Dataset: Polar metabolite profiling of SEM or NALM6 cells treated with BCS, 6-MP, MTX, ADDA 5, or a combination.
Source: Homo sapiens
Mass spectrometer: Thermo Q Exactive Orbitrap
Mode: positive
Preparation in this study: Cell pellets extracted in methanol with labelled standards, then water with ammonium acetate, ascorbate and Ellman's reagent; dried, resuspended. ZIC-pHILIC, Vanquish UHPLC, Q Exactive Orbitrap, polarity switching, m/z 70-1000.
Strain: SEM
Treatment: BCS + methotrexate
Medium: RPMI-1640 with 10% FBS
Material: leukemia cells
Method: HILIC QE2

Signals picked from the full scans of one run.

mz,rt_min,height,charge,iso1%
319.113,7.89,5.9e5,-,-
125.071,7.89,5.8e5,-,-
248.096,7.89,5.0e5,-,-
188.055,7.89,4.2e5,-,-
194.085,7.89,3.4e5,-,-
246.001,7.89,3.0e5,-,-
124.087,7.89,2.6e5,-,-
131.082,7.89,2.6e5,-,-
318.129,7.89,2.5e5,-,-
427.098,7.89,2.3e5,-,-
285.108,7.89,2.2e5,-,-
246.108,7.89,2.1e5,-,-
110.024,7.89,2.0e5,-,-
311.107,7.89,2.0e5,-,-
334.076,7.89,2.0e5,-,-
132.102,7.89,1.9e5,-,-
277.199,7.89,1.8e5,-,-
302.135,7.89,1.8e5,-,-
384.103,7.89,1.8e5,-,-
195.038,7.89,1.8e5,-,-
194.118,7.89,1.8e5,-,-
310.111,7.89,1.7e5,-,-
355.113,7.89,1.6e5,-,-
786.598,7.89,1.6e5,-,-
352.320,7.89,1.6e5,-,-
198.185,7.89,1.6e5,-,-
195.123,7.89,1.5e5,-,-
381.091,7.89,1.4e5,-,-
189.051,7.89,1.4e5,-,-
177.087,7.89,1.4e5,-,-
228.098,7.89,1.3e5,-,-
306.100,7.89,1.3e5,-,-
204.050,7.89,1.2e5,-,-
370.123,7.89,1.2e5,-,-
180.113,7.89,1.2e5,-,-
421.108,7.89,1.2e5,-,-
359.108,7.91,1.2e6,-,-
143.056,7.91,1.7e5,-,-
349.086,7.91,1.7e5,-,-
374.070,7.91,1.3e5,-,-
663.069,7.94,2.6e5,-,-
339.081,7.94,2.2e5,-,-
146.081,7.94,2.0e5,-,-
362.086,7.94,1.7e5,-,-
212.055,7.96,3.9e5,-,-
198.089,7.96,3.3e5,-,-
379.086,7.96,3.1e5,-,-
455.087,7.96,1.3e5,-,-
210.040,7.96,1.3e5,-,-
298.053,7.96,1.2e5,-,-
120.061,7.96,1.1e5,-,-
236.076,7.98,9.9e5,-,-
403.097,7.98,6.6e5,-,-
385.127,7.98,4.9e5,-,-
209.049,7.98,2.1e5,-,-
413.064,7.98,2.0e5,-,-
343.074,7.98,1.9e5,-,-
353.043,7.98,1.8e5,-,-
360.111,7.98,1.7e5,-,-
163.133,7.98,1.7e5,-,-
416.083,7.98,1.7e5,-,-
568.086,7.98,1.6e5,-,-
150.055,7.98,1.5e5,-,-
178.050,7.98,1.2e5,-,-
118.050,7.98,1.0e5,-,-
370.074,8.01,2.2e5,-,-
406.097,8.01,1.9e5,-,-
468.070,8.01,1.8e5,-,-
395.071,8.01,1.8e5,-,-
296.072,8.01,1.6e5,-,-
407.129,8.01,1.5e5,-,-
352.087,8.01,1.3e5,-,-
525.146,8.03,1.1e6,1,23
448.119,8.03,2.8e5,-,-
444.124,8.03,2.6e5,-,-
223.071,8.03,2.3e5,-,-
360.092,8.03,1.4e5,-,-
348.092,8.06,8.8e5,-,-
242.113,8.06,3.1e5,-,-
367.016,8.06,3.1e5,-,-
244.129,8.06,3.0e5,-,-
474.081,8.06,1.7e5,-,-
373.025,8.06,1.5e5,-,-
304.113,8.08,1.1e6,-,-
286.103,8.08,9.1e5,1,13
417.113,8.08,7.3e5,1,21
810.132,8.08,5.4e5,-,-
346.087,8.08,5.3e5,-,-
376.134,8.08,3.7e5,-,-
439.043,8.08,1.9e5,-,-
424.108,8.08,1.6e5,-,-
419.129,8.08,1.2e5,-,-
433.330,8.08,1.2e5,-,-
200.184,8.08,1.0e5,-,-
247.129,8.11,4.5e5,-,-
237.108,8.11,4.2e5,-,-
384.091,8.11,3.5e5,-,-
422.031,8.11,3.0e5,-,-
215.055,8.11,2.2e5,-,-
74.024,8.11,2.2e5,-,-
